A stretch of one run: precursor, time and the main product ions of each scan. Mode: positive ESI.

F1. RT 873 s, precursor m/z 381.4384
161.1259|48;167.1170|50;169.1632|145;173.1444|109;179.1511|164;181.2300|103;187.2108|50;197.1593|325;199.1953|220;201.1522|142;205.1477|71;207.2061|47;211.1696|48;215.2082|650;217.1400|49;225.1899|288;243.1704|999;247.2015|122;257.2748|55;261.1674|796;275.1863|228;293.2071|205

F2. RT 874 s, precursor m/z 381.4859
149.1749|68;161.1614|111;169.1877|126;171.1469|86;173.1902|83;179.1872|87;181.1714|187;183.1661|81;187.1738|164;197.1884|361;199.2000|113;201.1784|199;205.1491|80;215.1807|557;225.1882|409;233.1890|186;243.1781|999;247.2086|163;261.1942|754;275.1859|480;279.1252|118;293.2474|132

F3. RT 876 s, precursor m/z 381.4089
145.1912|67;159.2060|130;163.1636|91;169.1863|205;173.1923|115;181.2126|323;184.1482|78;187.2003|163;197.1823|490;199.2040|174;201.2153|164;205.2033|84;215.1607|768;217.2028|63;225.1460|439;233.2768|112;243.1869|999;247.2352|88;261.1902|772;275.2202|248;279.2406|108;293.2394|115

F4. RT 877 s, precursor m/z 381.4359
145.1248|95;149.1623|80;153.1953|48;163.1713|75;171.2048|144;173.1910|73;175.1509|86;181.1926|155;187.2143|152;191.1794|52;197.1609|410;199.1330|72;201.1570|217;215.2000|642;217.1863|78;225.1764|229;233.2043|84;243.1914|999;247.1626|159;261.1844|798;275.1847|395;293.1589|115

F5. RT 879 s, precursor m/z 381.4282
143.1658|80;149.1481|67;159.1688|66;161.1689|89;163.1776|75;179.1624|116;181.2028|225;187.1777|140;189.1613|79;197.1847|450;199.1707|152;201.2014|163;215.1574|706;221.2062|119;225.1913|321;229.1726|70;233.1952|152;243.1893|999;261.2117|754;275.2008|274;279.2002|127;293.1606|109

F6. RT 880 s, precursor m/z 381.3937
135.1652|116;159.1499|96;163.1056|97;169.2050|254;173.1922|253;181.1633|304;184.1399|98;187.1754|190;197.1604|434;199.1951|127;201.1674|370;205.1714|144;215.2128|754;219.1545|89;225.1722|347;233.0812|142;243.1609|999;247.2274|192;257.2170|83;261.2092|779;275.1808|217;293.1938|174

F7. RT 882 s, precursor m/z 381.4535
145.1805|183;161.1123|98;163.2032|114;165.0702|61;169.1779|253;173.2187|141;179.1873|62;181.1634|401;197.1918|444;199.2094|217;201.0965|175;205.1096|105;215.1531|873;216.2249|60;225.1770|475;229.2647|66;243.1691|841;247.2243|118;261.2038|999;275.1970|209;279.1742|210;293.3077|129

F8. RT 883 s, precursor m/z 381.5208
147.1738|58;157.1316|65;163.1762|76;169.1418|74;171.2057|53;173.1664|98;179.1618|102;181.1934|325;184.1304|59;187.2077|109;197.1566|291;199.1904|132;201.1587|82;215.1681|486;225.1545|290;233.2101|101;243.1752|999;247.2331|61;261.1654|519;275.2230|212;279.2112|85;293.1830|86

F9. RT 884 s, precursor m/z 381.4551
159.1919|82;161.0982|103;163.1124|70;169.1736|150;173.2028|178;179.1798|132;181.2129|322;187.2230|130;197.1850|498;199.1752|201;201.1426|179;215.1842|706;217.1854|69;219.2214|70;225.1865|469;233.1402|77;243.1454|999;247.2599|101;261.1996|857;275.1685|368;279.1975|160;293.1674|207

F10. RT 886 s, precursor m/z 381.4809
145.1637|83;149.1430|89;163.1532|172;165.1047|116;169.2010|141;173.1946|158;181.1345|372;183.1211|85;187.2240|211;197.1622|476;199.1650|113;201.1986|103;205.1820|92;215.2048|745;225.1764|309;233.2171|150;243.1596|999;247.1858|161;261.1912|778;275.1956|401;279.1689|98;293.2392|234

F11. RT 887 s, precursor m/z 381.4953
159.1373|66;161.0919|112;163.1787|103;165.1770|63;169.1859|118;171.1315|51;173.1962|131;179.1508|113;181.1866|339;187.1801|91;197.2094|332;199.1920|172;201.1628|287;215.1887|490;225.1748|453;233.1759|101;243.1659|999;247.1185|120;261.1603|676;275.1843|263;279.1967|64;293.1653|121

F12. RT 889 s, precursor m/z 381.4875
157.2039|129;165.0479|82;169.1360|102;171.1981|99;181.1937|114;187.0602|139;197.1665|314;199.1701|143;201.1409|148;205.1241|274;208.1170|90;215.1380|306;219.1996|79;225.1105|429;229.2149|116;243.1066|999;247.2354|98;257.1935|108;261.1833|568;275.1704|458;279.1483|77;311.2107|83

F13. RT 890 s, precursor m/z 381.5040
171.1842|83;173.1460|155;179.2280|77;181.1715|330;184.1780|65;187.1762|253;197.1806|314;199.1749|211;201.1729|187;205.1965|82;215.1610|469;225.1493|375;229.1964|67;233.1839|110;243.1429|999;247.2549|92;257.1351|72;261.1898|655;265.3190|87;275.2037|301;293.1467|165;363.3140|80

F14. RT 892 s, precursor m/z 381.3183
159.1695|55;163.1339|106;169.1300|113;173.2012|191;179.2038|71;181.1398|208;183.2380|58;184.1627|60;187.2061|122;197.1882|335;199.1971|134;201.1920|233;203.1815|74;205.1584|152;215.1905|521;225.1602|215;229.1349|70;243.1652|999;257.2686|91;261.2162|577;275.2213|172;279.2683|104

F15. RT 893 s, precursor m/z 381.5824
147.1545|161;163.1159|202;167.2108|105;169.2101|109;179.1804|228;181.1667|502;187.1881|189;189.1916|176;193.0579|107;197.2146|644;198.1979|95;199.1748|195;201.1578|120;207.1281|101;215.1808|609;217.1985|138;225.1603|415;229.2450|79;233.1330|79;243.1901|999;261.2034|801;275.1713|246

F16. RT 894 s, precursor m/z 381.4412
143.1439|85;161.1455|229;163.1867|128;173.1456|179;179.2106|130;181.0893|309;183.0856|91;197.1721|507;199.2062|216;205.2254|180;215.1474|579;217.1169|82;219.2316|65;225.0370|475;225.2400|187;231.1996|201;235.1796|114;243.1711|999;261.1806|882;265.1170|80;275.2735|162;279.2314|153

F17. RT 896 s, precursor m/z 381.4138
139.1794|106;149.1794|75;153.1793|49;161.1665|250;165.1457|64;169.2203|62;172.1165|45;179.1067|83;181.1243|163;183.1618|91;187.1617|125;197.1533|297;199.1803|198;215.1977|731;217.1795|53;225.1584|355;233.1254|119;243.1568|999;261.1837|418;261.7769|60;275.1189|208;279.2429|99

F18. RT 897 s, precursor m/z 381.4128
137.1794|77;161.1789|74;169.1474|155;171.1961|106;172.1484|106;181.1570|250;187.1705|396;189.2108|72;191.0420|83;191.2249|87;197.1868|270;201.1693|135;205.1605|120;215.1707|561;217.2279|225;225.1278|453;243.1558|999;257.1169|106;261.2457|678;275.2139|367;278.9941|84;293.2398|158

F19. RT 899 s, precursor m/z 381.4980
143.1063|97;169.1972|168;171.0617|134;181.1449|421;184.1598|116;187.2300|530;197.1936|501;199.1924|400;201.1510|197;203.2107|140;205.2247|174;215.1565|690;218.0861|89;225.2200|248;233.0290|68;243.1861|999;247.1968|127;261.1941|492;262.2730|85;275.1392|418;279.1485|70;293.2545|174

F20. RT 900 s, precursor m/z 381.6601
135.1295|234;147.1483|85;149.1821|78;169.0973|80;179.1715|98;181.1866|102;189.1867|135;193.0903|104;197.1547|491;201.2297|221;215.1964|503;219.0911|78;221.0105|94;225.1661|525;233.0882|102;243.1350|999;244.1945|116;261.2075|711;275.2576|360;276.2732|82;280.2735|104;293.1012|161

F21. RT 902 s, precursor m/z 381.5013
147.1879|106;159.1967|74;161.1388|46;164.9951|59;169.1643|209;171.1826|137;173.1973|55;179.1617|145;181.1434|190;187.1705|88;197.1969|438;199.1945|266;201.1611|207;215.1591|659;225.2203|266;233.1889|63;243.1360|999;247.2183|44;261.1828|438;275.2142|307;279.2620|120;293.1582|171

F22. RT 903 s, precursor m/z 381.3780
154.1943|74;159.1798|97;163.1847|140;167.1977|90;171.1929|64;173.1817|101;181.1752|288;187.2114|140;191.1795|67;197.1659|418;201.1585|232;205.1677|71;215.1999|506;217.1168|105;219.2611|114;225.1797|336;243.1886|845;247.1574|102;261.1812|999;275.1577|232;279.0227|150;293.1704|147

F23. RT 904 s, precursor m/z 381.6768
145.1783|153;161.1187|149;169.1445|135;171.2080|301;173.1954|133;181.2157|435;187.0870|130;197.1862|300;199.2032|186;201.1983|81;205.2281|146;215.1808|652;216.1303|93;221.1284|66;225.1794|225;229.2549|180;233.1890|110;243.1638|954;261.1945|999;275.2076|189;293.2213|103;349.2733|57

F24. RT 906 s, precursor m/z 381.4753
147.1499|97;157.1481|140;161.1778|172;169.1842|147;173.1394|91;181.1523|464;187.1732|116;193.1429|116;197.1746|390;199.1948|258;201.1714|335;215.1783|961;217.2681|139;225.2003|389;229.2460|86;233.1963|247;243.1805|999;247.1853|246;261.1908|685;275.2006|596;279.1380|236;293.2679|98

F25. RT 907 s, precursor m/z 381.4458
129.1567|53;161.1965|85;171.2100|52;173.1466|103;179.1181|141;181.1924|246;187.1205|120;189.1817|52;197.1631|344;199.1635|115;201.0655|72;205.1942|86;215.1711|699;217.1755|129;225.2031|314;233.1840|98;243.1822|999;247.1755|76;261.1736|805;275.1920|354;293.2413|122;363.2027|52

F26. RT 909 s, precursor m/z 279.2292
149.1410|541;201.1727|435;205.1248|361;219.1557|999;221.0859|25;243.1471|22;261.1795|99

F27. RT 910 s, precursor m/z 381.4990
133.0872|73;163.1522|85;169.1540|149;173.0992|107;179.1671|87;181.1931|223;187.2121|113;193.1701|94;197.2161|214;199.1683|188;201.1938|84;203.0844|92;205.1631|120;215.2192|589;221.1001|93;225.1535|351;233.1127|102;243.1606|999;261.1713|736;275.1841|321;279.2246|81;293.1682|195

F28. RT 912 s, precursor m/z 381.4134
149.1731|77;161.1759|139;163.1096|85;167.1392|54;173.1396|126;179.1265|102;181.1910|441;187.1951|94;189.1160|51;197.1770|332;199.1642|149;201.1684|172;205.2135|80;215.2184|482;225.1348|183;233.1101|68;243.1713|999;247.1474|49;261.1602|511;275.2133|318;279.1846|122;293.2928|124

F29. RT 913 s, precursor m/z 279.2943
149.1116|511;197.1166|31;201.1576|93;205.1875|243;219.1228|999;261.1676|49

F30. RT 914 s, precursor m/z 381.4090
157.1821|63;161.1993|77;163.1423|81;165.1586|91;169.2149|107;173.1753|133;181.1783|263;187.1799|178;197.1838|358;199.1681|246;201.1850|81;215.2122|444;217.2019|71;221.0498|111;225.1606|298;229.1584|91;233.1442|84;243.1759|999;247.1387|103;261.1477|646;275.1890|268;279.1077|148

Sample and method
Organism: Tithonia diversifolia
Material: leaves
Extract: methanol:water 7:3
Method: positive mode, ion trap
Study: C.lacinia e T. diversifolia
